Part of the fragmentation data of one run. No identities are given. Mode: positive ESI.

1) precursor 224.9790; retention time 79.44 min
   peak_mz     Height
---------------------
   109.096         67
   123.022         83
   151.144         76
   164.129         71
   164.990        153
   168.187        123
   179.105        529
   182.185        183
   183.042        150
   184.016        164
   197.168        109
   207.155        999
   208.142        280
   208.996         68

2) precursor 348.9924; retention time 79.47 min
   peak_mz     Height
---------------------
   247.161         77
   252.924         92
   261.145         99
   263.910         73
   267.169        130
   275.292         88
   288.128        131
   289.125        285
   291.195         98
   313.202         95
   321.375         76
   330.113        135
   331.262        999
   332.130        123

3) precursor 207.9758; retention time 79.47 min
   peak_mz     Height
---------------------
   114.904         11
   141.870          9
   151.123         13
   166.087         29
   179.098         10
   190.121         18
   190.157         13
   206.229         11
   207.976        999

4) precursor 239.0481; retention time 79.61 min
   peak_mz     Height
---------------------
   116.968        477
   117.971        144
   138.000        999
   138.985        101
   156.011         84
   162.001        461
   179.027        840
   180.011         86
   180.995        546
   182.154        188
   195.037         69
   196.040        336
   197.041        736
   222.185         69

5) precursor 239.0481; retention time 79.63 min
   peak_mz     Height
---------------------
   133.082        102
   177.115         43
   178.034         45
   178.980        999
   179.998         53
   181.027         57
   182.125         80
   193.235         65
   195.015         43
   196.010        140
   197.013        322
   203.191         44
   221.203        518
   222.245         60

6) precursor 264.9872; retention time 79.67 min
   peak_mz     Height
---------------------
   221.993         66
   222.977        999
   223.978        733
   224.979        240
   247.242         61
   264.987        804

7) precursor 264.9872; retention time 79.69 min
   peak_mz     Height
---------------------
    81.048         41
   109.117         54
   123.158         42
   149.134         62
   151.148         80
   153.014         52
   165.177         48
   181.066         60
   205.182         80
   207.056         49
   209.119         47
   219.228         41
   247.213        999
   248.158         88

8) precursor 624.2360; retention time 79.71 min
   peak_mz     Height
---------------------
   147.066        123
   149.045        330
   207.033        202
   209.011         45
   221.085        999
   225.043        490
   239.095        296
   281.051        291
   295.103        331
   299.062        209
   355.071         45
   369.123        103

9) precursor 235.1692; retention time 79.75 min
   peak_mz     Height
---------------------
   177.127         55
   179.170        159
   192.984        999
   193.848         71
   217.178        409
   218.107         67

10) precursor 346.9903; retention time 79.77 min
   peak_mz     Height
---------------------
   205.140        106
   219.210        195
   235.088        102
   249.295        108
   265.019        135
   287.101        294
   289.066        181
   291.235         91
   304.348        220
   305.184        390
   311.361        103
   312.248        137
   329.269        999
   330.321         99

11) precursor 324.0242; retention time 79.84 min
   peak_mz     Height
---------------------
   107.948         55
   180.097        116
   181.075        106
   191.138         56
   251.215         62
   263.967        694
   264.997        999
   266.016        137
   267.140         82
   278.304         81
   288.323        118
   305.371        137
   306.216        753
   307.203        222

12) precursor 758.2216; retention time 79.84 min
   peak_mz     Height
---------------------
   147.066        105
   149.045        332
   184.073        999
   221.084        275
   225.043        171
   281.051        575
   285.009         82
   299.062        366
   341.018        424
   344.977         90
   355.070        234
   359.029        292
   415.036        322
   429.091         95

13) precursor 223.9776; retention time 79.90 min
   peak_mz     Height
---------------------
   116.065        261
   124.129        276
   125.097        173
   136.012        104
   140.054        133
   148.007        271
   163.860        999
   167.172        181
   178.186        149
   182.112        329
   196.108        132
   206.142        629
   207.238        642
   208.041        134

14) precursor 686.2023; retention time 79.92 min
   peak_mz     Height
---------------------
   149.045        542
   221.084        634
   225.043        355
   341.018        999
   342.018        490
   343.016        912
   355.070        577
   356.070        321
   357.067        693
   359.028        601
   360.029        416
   361.026        780
   429.088        262
   431.087        520

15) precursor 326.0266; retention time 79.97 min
   peak_mz     Height
---------------------
   251.097         48
   265.909        999
   266.949        541
   268.193         56
   307.259        151
   308.331        249
   309.212        121

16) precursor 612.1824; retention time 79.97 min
   peak_mz     Height
---------------------
   149.045        190
   221.084        397
   223.081        154
   266.999        119
   281.051        175
   283.048        146
   285.010        190
   287.007        142
   299.062        124
   355.070        639
   356.071        375
   357.068        999
   402.982        183
   417.035        142

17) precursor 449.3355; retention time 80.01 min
   peak_mz     Height
---------------------
    99.072        107
   141.088        422
   142.109        388
   290.216        313
   291.208        364
   308.287        251
   309.297        170
   365.220        118
   375.331        167
   389.152        464
   391.304        231
   413.290         98
   431.353        999
   432.359        351

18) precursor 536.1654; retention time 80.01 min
   peak_mz     Height
---------------------
   147.066        171
   149.045        522
   167.056         45
   221.084        115
   223.064         94
   225.044         45
   239.095         51
   281.051        999
   299.062        713
   326.965        168
   341.018        130
   344.976        243
   359.029        108
   415.037        182

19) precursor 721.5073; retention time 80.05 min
   peak_mz     Height
---------------------
   184.124        481
   520.443        185
   580.715        201
   587.591        180
   597.714        200
   636.109        259
   661.457        999
   662.714        279
   663.570        490
   679.708        238
   686.185        259
   703.093        432
   703.831        884
   704.827        200

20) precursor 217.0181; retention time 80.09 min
   peak_mz     Height
---------------------
   109.088         64
   111.105         58
   114.104         72
   114.994        140
   155.041        916
   157.041        692
   157.940        137
   158.965         46
   160.117         56
   172.182         60
   173.125        999
   175.081        147
   182.123         49
   199.156        978

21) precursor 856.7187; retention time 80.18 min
   peak_mz     Height
---------------------
   184.030        999
   546.669         45
   573.700         52
   574.675        104
   600.683        143
   673.839         52
   715.899         40
   796.617        189
   797.636        346
   798.313         86
   799.053         61
   839.040        247
   839.858         49

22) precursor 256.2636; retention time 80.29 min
   peak_mz     Height
---------------------
   128.049         86
   137.147        112
   154.143         73
   179.978        237
   193.247        112
   196.053        328
   197.035         95
   210.196        237
   214.150        313
   219.227         85
   221.217        181
   228.206         98
   238.165        999
   239.209        918

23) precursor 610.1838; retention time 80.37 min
   peak_mz     Height
---------------------
   149.045        135
   221.084        306
   239.095         90
   266.999        104
   281.051        198
   285.010        216
   299.062        138
   355.070        999
   400.985        150
   415.037         99
   418.995         43

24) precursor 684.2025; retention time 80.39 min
   peak_mz     Height
---------------------
   147.066         86
   149.045        257
   207.033         80
   221.085        433
   225.043        259
   239.095        135
   281.052        174
   285.010        159
   299.062        117
   341.018        999
   355.070        656
   359.029        714
   400.985        151
   429.089        379

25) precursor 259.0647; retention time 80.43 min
   peak_mz     Height
---------------------
   171.175        145
   181.087         59
   195.092         69
   199.083        336
   201.159         88
   203.248        354
   211.246         56
   216.075        131
   217.165        999
   218.034         92
   231.176         86
   232.178         86
   241.160        965
   242.285        322

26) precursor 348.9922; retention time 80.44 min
   peak_mz     Height
---------------------
   123.080        746
   145.866        459
   179.029        579
   199.107        557
   243.741        552
   257.125        641
   277.916        459
   288.983        999

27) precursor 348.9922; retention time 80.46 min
   peak_mz     Height
---------------------
   233.188         92
   247.139         77
   264.214        124
   265.183         97
   267.032        189
   289.110        221
   291.126        158
   301.007         96
   303.119        154
   305.241        119
   313.167         94
   331.284        999
   332.154        194
   346.158         91

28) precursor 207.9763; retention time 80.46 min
   peak_mz     Height
---------------------
   125.071          9
   150.092         12
   165.977         10
   166.087         29
   190.123         31
   190.159         20
   191.070         10
   191.118         10
   191.915          9
   207.976        999

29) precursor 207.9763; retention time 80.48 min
   peak_mz     Height
---------------------
   116.148         56
   124.909        117
   148.168        255
   161.142        143
   162.015        250
   163.093        161
   164.014        205
   165.170        299
   166.141        436
   177.011        218
   190.079        724
   191.163        999
   193.099         58
   193.986         76

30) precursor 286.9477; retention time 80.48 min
   peak_mz     Height
---------------------
   104.992        999
   177.068        286
   204.957         42

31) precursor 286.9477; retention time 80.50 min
   peak_mz     Height
---------------------
   104.935        999
   139.032         94
   149.156         76
   177.130        201
   203.172         80
   205.034        234
   213.152         92
   226.989        253
   227.919         94
   229.037        262
   245.100        215
   246.184        146
   269.252        431
   270.197        156

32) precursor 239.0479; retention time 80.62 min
   peak_mz     Height
---------------------
   116.968        432
   117.971        149
   138.000        999
   138.984         66
   156.011         93
   162.001        409
   179.027        880
   180.011         90
   180.995        646
   182.154        224
   196.040        350
   196.170         62
   197.041        767
   222.185         83

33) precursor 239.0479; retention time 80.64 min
   peak_mz     Height
---------------------
   133.043         98
   137.112         46
   178.964        999
   179.949         58
   181.114         41
   182.084         76
   193.040         70
   195.114         44
   196.093        141
   197.014        405
   203.116         49
   221.141        405
   222.169         53

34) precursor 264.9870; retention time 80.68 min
   peak_mz     Height
---------------------
   221.993         74
   222.977        999
   223.978        780
   224.979        258
   247.243         63
   264.987        820

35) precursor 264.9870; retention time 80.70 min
   peak_mz     Height
---------------------
   123.089         43
   135.081         63
   207.010         67
   209.150         54
   223.107         42
   246.230         66
   247.214        999

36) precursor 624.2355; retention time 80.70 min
   peak_mz     Height
---------------------
   147.066        113
   149.045        331
   207.032        190
   221.084        999
   225.043        499
   239.095        274
   281.051        275
   295.103        311
   299.062        189
   355.069         76
   369.121         79

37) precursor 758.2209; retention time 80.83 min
   peak_mz     Height
---------------------
   147.066        121
   149.045        314
   184.073        999
   221.085        304
   225.043        154
   239.096         94
   281.051        642
   299.062        460
   341.018        437
   344.977         70
   355.070        270
   359.029        338
   415.037        355
   429.089         94

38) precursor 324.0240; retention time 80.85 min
   peak_mz     Height
---------------------
   222.977        175
   264.003        439
   264.987        999

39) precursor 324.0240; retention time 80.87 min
   peak_mz     Height
---------------------
   124.018         78
   139.137         67
   179.123         84
   180.044         93
   181.087        112
   197.219         81
   249.225         84
   263.961        944
   264.976        999
   265.989        228
   278.280         95
   305.253        211
   306.247        719
   307.198        311

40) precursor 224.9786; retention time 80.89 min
   peak_mz     Height
---------------------
   123.050         62
   137.124         74
   143.141         57
   165.107        105
   167.102         87
   168.152        117
   178.950        336
   182.127         83
   183.106        166
   184.022         89
   189.208        121
   197.115         86
   207.125        999
   208.074        219

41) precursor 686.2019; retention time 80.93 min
   peak_mz     Height
---------------------
   149.045        526
   221.085        614
   225.043        354
   341.018        984
   342.019        542
   343.016        999
   355.070        597
   356.071        387
   357.068        714
   359.029        627
   360.029        351
   361.027        678
   402.983        273
   431.087        486

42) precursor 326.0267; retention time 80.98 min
   peak_mz     Height
---------------------
   156.138         52
   266.009        999
   267.002        583
   268.057         78
   280.322         81
   284.139         70
   290.220         48
   307.262         87
   308.270        490
   309.262        278

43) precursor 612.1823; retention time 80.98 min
   peak_mz     Height
---------------------
   149.045        205
   221.085        350
   223.082        146
   239.095        112
   281.052        176
   283.049        125
   285.010        204
   287.008        151
   299.063        120
   355.071        622
   356.071        401
   357.068        999
   402.983        211
   417.035        125

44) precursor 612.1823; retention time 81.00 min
   peak_mz     Height
---------------------
   283.150         42
   355.088        554
   356.116        365
   357.104        999
   373.211         59
   579.320         67
   595.126        131

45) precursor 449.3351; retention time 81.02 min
   peak_mz     Height
---------------------
    85.054        168
    99.026        165
   141.112        332
   142.114        418
   290.301        263
   291.200        455
   308.218        233
   309.189        190
   389.190        404
   390.021        193
   391.145        247
   405.259        146
   431.504        999
   432.346        269

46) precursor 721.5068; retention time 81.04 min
   peak_mz     Height
---------------------
   184.114        657
   185.040        277
   597.642        244
   633.493        244
   636.577        342
   661.359        999
   662.198        199
   685.071        353
   685.860        313
   702.669        348
   703.664        881
   704.465        591
   705.454        273
   712.313        225

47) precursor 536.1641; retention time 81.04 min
   peak_mz     Height
---------------------
   147.065        150
   149.045        415
   167.055         62
   221.084        134
   223.064        102
   225.041         44
   239.092         46
   281.051        999
   299.062        656
   326.965        107
   341.017        131
   344.976        159
   359.030        101
   415.037        511

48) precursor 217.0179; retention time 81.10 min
   peak_mz     Height
---------------------
   111.103         65
   115.007         85
   135.125         87
   145.063         63
   149.115         66
   155.032        658
   157.119        999
   157.965        191
   173.056        956
   173.809         70
   181.069         72
   181.991        121
   199.090        865
   200.066         88

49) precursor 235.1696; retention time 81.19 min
   peak_mz     Height
---------------------
   122.986         47
   161.201         48
   165.129         46
   175.056        107
   176.175        103
   177.080         50
   179.089        148
   189.098        111
   192.987        999
   194.025        104
   199.148        117
   217.192        412
   218.119        116

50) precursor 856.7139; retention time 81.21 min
   peak_mz     Height
---------------------
   184.061        999
   571.534         47
   573.844         50
   600.523         91
   750.884         49
   768.830         43
   770.566         54
   796.807        141
   797.681        413
   799.568         63
   813.697         42
   838.893        151
   839.831         76
   847.942         94

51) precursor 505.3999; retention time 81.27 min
   peak_mz     Height
---------------------
   411.389         75
   417.397        139
   419.289        106
   420.106        119
   421.174         75
   445.467        327
   447.315        319
   449.922         81
   469.414        103
   470.343         91
   487.457        999
   488.469        402
   496.237        181
   497.140        328

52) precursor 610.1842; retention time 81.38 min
   peak_mz     Height
---------------------
   149.045        141
   221.084        301
   239.095         90
   266.999        110
   281.051        198
   285.010        206
   299.062        135
   355.070        999
   400.985        143
   415.037        110

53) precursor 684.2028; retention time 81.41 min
   peak_mz     Height
---------------------
   147.066         80
   149.045        229
   207.032         89
   221.084        432
   225.043        263
   239.095        133
   281.051        173
   285.010        160
   299.062        100
   341.018        999
   355.070        616
   359.029        681
   400.985        149
   429.089        378

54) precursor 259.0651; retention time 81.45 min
   peak_mz     Height
---------------------
   146.943        207
   174.154        205
   175.081        217
   177.054        267
   196.185        184
   199.095        226
   200.113        256
   201.220        178
   213.186        217
   217.128        632
   223.170        530
   232.169        180
   241.172        999
   242.131        590

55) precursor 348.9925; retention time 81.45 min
   peak_mz     Height
---------------------
   109.102        999
   113.931        866
   123.118        854
   228.195        690
   282.301        789
   331.243        902

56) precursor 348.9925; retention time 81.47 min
   peak_mz     Height
---------------------
   179.113         96
   195.089         76
   221.022         77
   261.209         87
   265.159         78
   267.049        119
   273.145         84
   289.054        316
   291.184        193
   293.159         77
   303.305         95
   306.341        156
   307.976         80
   331.240        999

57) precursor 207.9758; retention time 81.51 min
   peak_mz     Height
---------------------
    70.090         60
    86.078        114
    96.010        306
   108.115         62
   126.149         54
   151.145        260
   162.121        264
   163.158        171
   166.122        999
   166.926        368
   180.229        401
   190.206        442
   191.138        398
   192.025        118

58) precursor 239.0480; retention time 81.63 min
   peak_mz     Height
---------------------
   116.968        530
   117.971        178
   138.000        999
   138.984         60
   156.011         81
   162.001        427
   179.027        988
   180.011         90
   180.995        654
   182.154        218
   195.037         77
   196.040        407
   197.041        825
   222.185         82

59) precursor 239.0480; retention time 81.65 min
   peak_mz     Height
---------------------
   124.103         44
   133.031         71
   177.081         55
   178.935        999
   181.073         97
   182.168        104
   193.117         44
   194.979         45
   195.998        178
   197.044        445
   211.164         40
   221.208        464
   222.102        119

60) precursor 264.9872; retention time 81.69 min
   peak_mz     Height
---------------------
   221.993         55
   222.977        999
   223.978        775
   224.979        270
   247.243         59
   264.987        846

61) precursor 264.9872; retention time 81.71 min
   peak_mz     Height
---------------------
   109.125         52
   121.071         66
   135.036         50
   149.042         97
   151.160         53
   163.029         65
   177.119         72
   181.047         71
   205.114         68
   219.229         65
   223.115         57
   229.237         56
   237.204         57
   247.182        999

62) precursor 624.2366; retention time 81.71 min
   peak_mz     Height
---------------------
   147.065         92
   149.045        328
   207.032        189
   209.011         49
   221.084        999
   225.043        536
   239.095        264
   281.051        291
   295.103        347
   299.062        202
   355.069         73
   369.122        118

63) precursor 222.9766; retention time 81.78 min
   peak_mz     Height
---------------------
   147.164         71
   151.047         73
   162.977        123
   164.059        142
   165.033         69
   177.177        134
   179.213         79
   181.180        140
   181.990        235
   195.197         78
   204.172         79
   205.245        999
   207.069        194
   209.069         72

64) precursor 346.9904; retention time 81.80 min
   peak_mz     Height
---------------------
   149.136         74
   189.130         80
   205.183        245
   221.173         55
   259.041        145
   265.072         90
   285.220         71
   286.292         76
   287.309        176
   289.311        135
   305.250        132
   320.373         81
   329.347        999
   330.192        102

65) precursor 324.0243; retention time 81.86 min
   peak_mz     Height
---------------------
   167.062         70
   180.112        133
   235.159         76
   239.139         93
   263.898        999
   265.068        706
   266.192        286
   267.105         71
   278.183         89
   282.007         91
   287.283         67
   305.205        244
   306.197        892
   307.180        289

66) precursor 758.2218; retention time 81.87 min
   peak_mz     Height
---------------------
   147.065        117
   149.045        367
   184.073        999
   221.084        288
   225.043        170
   239.096        101
   281.051        702
   299.062        469
   341.018        471
   344.977         87
   355.071        285
   359.029        346
   415.037        410
   429.087         99

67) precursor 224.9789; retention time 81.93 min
   peak_mz     Height
---------------------
   109.147         64
   141.035         67
   151.071         82
   161.186        113
   164.043         80
   165.047        151
   167.163         72
   179.026        203
   182.132        113
   183.080        143
   183.966         98
   189.175         79
   207.122        999
   208.090        291

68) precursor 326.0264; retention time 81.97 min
   peak_mz     Height
---------------------
   250.915         89
   252.168         74
   265.949        999
   266.980        536
   268.014         53
   281.213         50
   283.950         42
   290.270         46
   307.315         78
   308.262        409
   309.229        104

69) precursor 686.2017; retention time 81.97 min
   peak_mz     Height
---------------------
   149.045        508
   221.085        671
   225.043        394
   285.010        259
   341.018        990
   342.019        548
   343.016        999
   355.070        535
   356.071        362
   357.068        698
   359.029        718
   360.029        367
   361.027        828
   431.087        503

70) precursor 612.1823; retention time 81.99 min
   peak_mz     Height
---------------------
   149.045        180
   221.084        342
   223.081        150
   281.051        181
   283.049        130
   285.010        190
   287.007        141
   299.062        104
   301.059        104
   355.070        656
   356.071        419
   357.068        999
   402.983        174
   417.036        115

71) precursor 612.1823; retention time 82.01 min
   peak_mz     Height
---------------------
   221.038         48
   283.164         47
   355.106        532
   356.118        368
   357.081        999
   373.193         43
   579.222         67
   595.510         82

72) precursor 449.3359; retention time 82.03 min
   peak_mz     Height
---------------------
   141.144        623
   142.089        319
   289.221        251
   290.203        447
   291.263        579
   309.243        339
   367.291        139
   389.220        342
   391.302        468
   392.173        181
   413.484        242
   431.392        999
   432.366        294
   440.976        130

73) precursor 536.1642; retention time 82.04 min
   peak_mz     Height
---------------------
   147.066        185
   149.045        608
   167.055         60
   221.084        154
   223.064         82
   225.043         54
   239.095         54
   281.051        999
   299.062        724
   326.966        164
   341.018        131
   344.976        266
   359.026         69
   415.037        203

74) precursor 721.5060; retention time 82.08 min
   peak_mz     Height
---------------------
   489.417        313
   536.540        229
   539.781        261
   581.740        204
   634.548        197
   635.986        197
   639.176        182
   647.471        186
   660.952        209
   661.632        491
   663.445        511
   678.675        324
   703.594        999
   704.702        425

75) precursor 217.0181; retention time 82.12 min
   peak_mz     Height
---------------------
   111.072        111
   130.148         96
   133.003         61
   138.990         56
   155.107        637
   157.164        710
   158.024        152
   161.048         77
   163.115         69
   173.050        791
   175.126        162
   189.089        125
   199.112        999
   200.145         85

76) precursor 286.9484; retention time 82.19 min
   peak_mz     Height
---------------------
   104.992        999
   160.978         41
   177.068        435

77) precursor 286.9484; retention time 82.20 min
   peak_mz     Height
---------------------
   104.974        999
   177.223        166
   191.186         61
   205.019        146
   225.020         57
   227.113        324
   229.072        291
   244.167         65
   245.056        347
   246.030         57
   251.078        169
   252.129         91
   269.130        455
   270.148        212

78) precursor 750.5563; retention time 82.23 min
   peak_mz     Height
---------------------
   183.955         98
   361.194        130
   364.288        999
   387.252        479
   390.331        911
   392.393        129
   609.698        212
   665.377        127
   666.293        126
   691.977        153
   707.630        255
   714.777        174
   732.809        833
   733.778        119

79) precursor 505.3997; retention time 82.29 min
   peak_mz     Height
---------------------
   225.108         80
   417.229         74
   419.961         79
   421.034         68
   439.473        121
   444.187        125
   445.384        381
   447.338        176
   469.413         91
   477.485         80
   487.364        999
   488.388        267
   495.799         88
   497.118        365

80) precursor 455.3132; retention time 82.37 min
   peak_mz     Height
---------------------
   265.262        131
   267.171        158
   329.218        104
   353.430        115
   370.004        107
   371.244        203
   373.077        304
   381.350        125
   395.263        281
   397.206        303
   398.277        162
   437.358        999
   438.315        302
   447.020        145

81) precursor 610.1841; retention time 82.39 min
   peak_mz     Height
---------------------
   147.066         43
   149.045        139
   221.084        300
   239.095         93
   266.999        108
   281.051        196
   285.010        217
   299.062        135
   355.070        999
   400.985        152
   415.037        104
   418.995         43

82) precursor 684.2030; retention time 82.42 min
   peak_mz     Height
---------------------
   147.066         97
   149.045        277
   221.084        443
   225.043        275
   239.095        144
   266.999         97
   281.051        166
   285.010        172
   299.062        125
   341.018        999
   355.070        659
   359.029        713
   400.985        170
   429.089        379

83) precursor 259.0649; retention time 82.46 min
   peak_mz     Height
---------------------
   157.025        185
   161.045        105
   175.054        224
   177.003        127
   185.098        159
   199.131        406
   201.093        224
   203.148        187
   215.193        230
   216.042        210
   217.081        847
   231.188        188
   241.144        999
   242.051        166

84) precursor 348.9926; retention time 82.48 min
   peak_mz     Height
---------------------
   179.024         98
   187.105        190
   195.243        158
   203.125         79
   267.074        169
   289.246        178
   290.260        101
   291.161        204
   293.351        127
   307.274         91
   313.328        105
   330.378         96
   331.373        999
   341.272        118

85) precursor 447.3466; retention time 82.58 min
   peak_mz     Height
---------------------
    85.061        208
    99.017        160
   141.043        741
   148.956         58
   288.061         45
   289.127        999
   307.169        376
   429.352         58
   430.897         51

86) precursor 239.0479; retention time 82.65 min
   peak_mz     Height
---------------------
   116.968        454
   117.971        156
   138.000        999
   138.985         77
   156.011         84
   162.000        438
   179.027        934
   180.011         78
   180.995        574
   182.154        148
   195.036         59
   196.040        319
   197.041        737
   222.185         78

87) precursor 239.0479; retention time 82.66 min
   peak_mz     Height
---------------------
   177.097         63
   178.165         54
   178.988        999
   181.065         72
   182.126         50
   195.076         51
   196.110        173
   196.992        430
   203.131         52
   221.134        374
   222.153         54

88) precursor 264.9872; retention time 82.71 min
   peak_mz     Height
---------------------
   221.993         57
   222.977        999
   223.978        776
   224.979        253
   247.242         53
   264.987        854

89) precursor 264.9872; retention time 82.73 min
   peak_mz     Height
---------------------
    81.074         46
   109.034         50
   122.988         68
   135.075         51
   137.062         68
   149.033         96
   151.071         94
   180.881         68
   205.135         54
   207.014         47
   223.113         56
   229.148         59
   247.197        999
   248.206         85

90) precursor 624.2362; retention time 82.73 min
   peak_mz     Height
---------------------
   147.066        104
   149.045        313
   167.056         44
   207.032        196
   221.084        999
   225.043        581
   239.095        322
   281.051        305
   295.103        338
   299.062        188
   355.070         59
   369.121        125

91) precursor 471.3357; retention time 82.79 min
   peak_mz     Height
---------------------
   270.286         32
   330.240         27
   383.291         54
   386.148         30
   387.058         33
   389.069         52
   397.135         35
   411.221         86
   412.215         35
   413.145         76
   428.115         29
   453.437        116
   454.415         78
   471.340        999

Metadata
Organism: Homo sapiens
Instrument: LTQ Orbitrap Velos
Preparation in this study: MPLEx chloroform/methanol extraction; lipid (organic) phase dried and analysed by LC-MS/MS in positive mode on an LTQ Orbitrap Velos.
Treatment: mock infection
Time: 3 hours
Material: Calu-3 2B4 cells
Method: lipidomics, positive mode
Dataset: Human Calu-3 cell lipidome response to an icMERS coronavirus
